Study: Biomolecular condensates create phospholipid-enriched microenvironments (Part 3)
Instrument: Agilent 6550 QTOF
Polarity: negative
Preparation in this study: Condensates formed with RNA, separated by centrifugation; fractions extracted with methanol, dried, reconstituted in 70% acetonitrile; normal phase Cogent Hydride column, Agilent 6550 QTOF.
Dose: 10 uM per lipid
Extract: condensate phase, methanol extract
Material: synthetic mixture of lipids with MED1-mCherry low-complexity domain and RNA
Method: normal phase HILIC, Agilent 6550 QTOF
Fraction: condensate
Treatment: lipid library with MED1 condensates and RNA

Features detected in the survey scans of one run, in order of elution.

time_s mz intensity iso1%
126 297.136 2.8e4 -
126 232.925 2.5e4 -
126 371.159 2.4e4 -
126 311.912 2.2e4 -
126 385.171 3.3e4 -
126 367.177 3.2e4 -
126 329.233 2.5e4 -
126 403.176 2.4e4 -
126 316.044 2.2e4 -
126 274.055 1.6e4 -
128 279.040 3.8e4 -
128 228.161 3.1e4 -
128 212.101 3.0e4 -
128 258.921 4.4e4 -
128 167.108 3.3e4 -
128 198.955 2.8e4 -
129 275.062 4.7e4 -
129 311.110 2.7e4 -
129 212.005 2.2e4 -
129 328.167 2.2e4 -
129 252.942 1.7e4 -
130 120.972 2.9e4 -
130 281.047 2.0e4 -
130 371.197 1.5e4 -
130 436.177 1.4e4 -
131 253.055 2.3e4 -
131 248.027 2.0e4 -
131 341.269 1.8e4 -
132 571.015 2.3e4 -
132 226.047 1.9e4 -
132 340.097 1.7e4 -
132 275.150 1.7e4 -
133 353.214 1.6e4 -
133 314.066 1.5e4 -
134 277.063 2.8e4 -
135 301.064 2.4e4 -
135 299.222 1.6e4 -
136 140.977 2.9e4 -
136 329.922 2.1e4 -
137 96.922 2.4e4 -
137 308.116 1.9e4 -
138 142.973 3.0e4 -
138 87.973 2.1e4 -
138 714.507 2.0e4 -
138 276.932 2.0e4 -
138 195.977 1.6e4 -
139 406.309 1.9e4 -
139 321.968 1.5e4 -
140 352.213 5.0e4 -
140 151.026 2.6e4 -
140 220.941 1.6e4 -
140 89.970 1.5e4 -
140 290.015 1.4e4 -
141 242.045 3.4e4 -
141 212.987 1.6e4 -
142 339.178 4.2e4 -
142 261.134 3.1e4 -
142 389.186 2.9e4 -
142 311.104 1.6e4 -
142 361.157 1.6e4 -
142 413.032 1.5e4 -
142 179.999 1.5e4 -
142 214.145 1.4e4 -
143 691.399 5.6e4 45
143 387.185 3.6e4 -
143 256.059 3.3e4 -
143 376.222 2.7e4 -
143 411.034 2.4e4 -
143 212.032 2.4e4 -
143 390.186 2.4e4 -
143 234.113 1.9e4 -
143 145.052 1.8e4 -
143 164.035 1.6e4 -
143 237.063 1.6e4 -
143 151.008 1.4e4 -
143 198.993 1.4e4 -
143 289.130 1.4e4 -
143 244.039 1.3e4 -
144 214.048 4.0e4 -
144 809.552 3.8e4 58
144 219.088 3.4e4 -
144 170.993 3.0e4 -
144 194.994 1.6e4 -
144 132.901 1.6e4 -
144 116.929 1.5e4 -
144 369.008 1.4e4 -
146 216.048 1.7e4 -
147 248.128 4.2e4 -
147 210.006 3.2e4 -
147 535.123 1.9e4 -
147 235.051 1.4e4 -
147 258.055 1.3e4 -
148 204.995 1.7e4 -
148 215.007 1.5e4 -
149 344.163 4.3e4 -
149 394.274 2.7e4 -
149 257.051 2.1e4 -
149 82.961 1.7e4 -
149 399.170 1.3e4 -
150 256.979 1.9e4 -
150 355.020 1.4e4 -
150 255.590 1.2e4 -
151 142.974 1.8e4 -
151 249.582 1.7e4 -
152 140.977 2.1e4 -
152 525.198 1.5e4 -
152 742.536 1.2e4 -
152 305.159 1.0e4 -
153 70.946 1.8e4 -
153 72.943 1.3e4 -
154 95.977 3.2e4 -
154 347.134 3.0e4 -
154 329.156 2.2e4 -
154 210.997 1.3e4 -
154 361.166 1.2e4 -
155 132.868 5.6e4 -
155 196.029 5.2e4 -
155 173.987 3.5e4 -
155 210.045 3.0e4 -
155 136.864 2.8e4 -
155 166.018 2.4e4 -
155 269.133 1.7e4 -
155 186.036 1.3e4 -
155 222.040 1.2e4 -
155 825.515 1.1e4 -
155 219.050 1.1e4 -
155 285.096 9.6e3 -
156 287.085 3.0e4 -
156 555.220 2.0e4 -
156 697.392 1.2e4 -
156 431.142 1.1e4 -
156 297.142 9.6e3 -
157 759.518 5.2e4 49
157 733.502 4.8e4 -
157 427.031 4.4e4 30
157 154.016 3.3e4 -
157 191.129 2.4e4 -
157 204.051 2.2e4 -
157 237.055 2.2e4 -
157 172.009 2.0e4 -
157 509.287 1.6e4 -
157 221.066 1.5e4 -
157 533.165 1.2e4 -
157 334.060 1.2e4 -
157 763.505 1.1e4 -
157 267.062 1.1e4 -
157 191.055 1.0e4 -
157 291.970 9.5e3 -
157 201.046 9.4e3 -
158 120.046 4.3e4 -
158 573.183 3.3e4 -
158 505.133 3.1e4 34
158 209.022 2.4e4 -
158 717.472 1.7e4 -
158 577.107 1.6e4 -
158 451.281 1.5e4 -
158 455.120 1.4e4 -
158 181.993 1.2e4 -
158 731.487 1.2e4 -
158 347.024 1.2e4 -
158 491.117 1.1e4 -
158 41.998 1.0e4 -
158 271.083 9.5e3 -
158 787.549 9.2e3 -
159 200.021 2.8e4 -
159 569.272 2.6e4 -
159 367.213 2.6e4 -
159 214.040 2.5e4 -
159 225.018 2.2e4 -
159 148.017 1.9e4 -
159 207.040 1.8e4 -
159 441.106 1.6e4 -
159 243.017 1.5e4 -
159 307.030 1.3e4 -
159 833.486 1.3e4 -
159 203.059 1.3e4 -
159 262.096 1.1e4 -
159 305.986 1.0e4 -
159 289.128 9.4e3 -
160 121.030 3.9e4 -
160 247.086 2.7e4 -
160 240.040 2.5e4 -
160 247.117 1.7e4 -
160 208.029 1.6e4 -
160 105.034 1.4e4 -
160 885.517 1.1e4 -
160 463.165 1.1e4 -
160 217.037 1.0e4 -
161 734.501 4.2e4 42
161 421.059 3.2e4 -
161 328.983 2.5e4 -
161 279.070 1.9e4 -
161 776.543 1.8e4 -
161 305.024 1.3e4 -
161 188.057 1.2e4 -
161 360.054 1.2e4 -
161 233.023 9.4e3 -
162 208.065 5.2e4 -
162 683.272 3.3e4 35
162 651.339 2.1e4 -
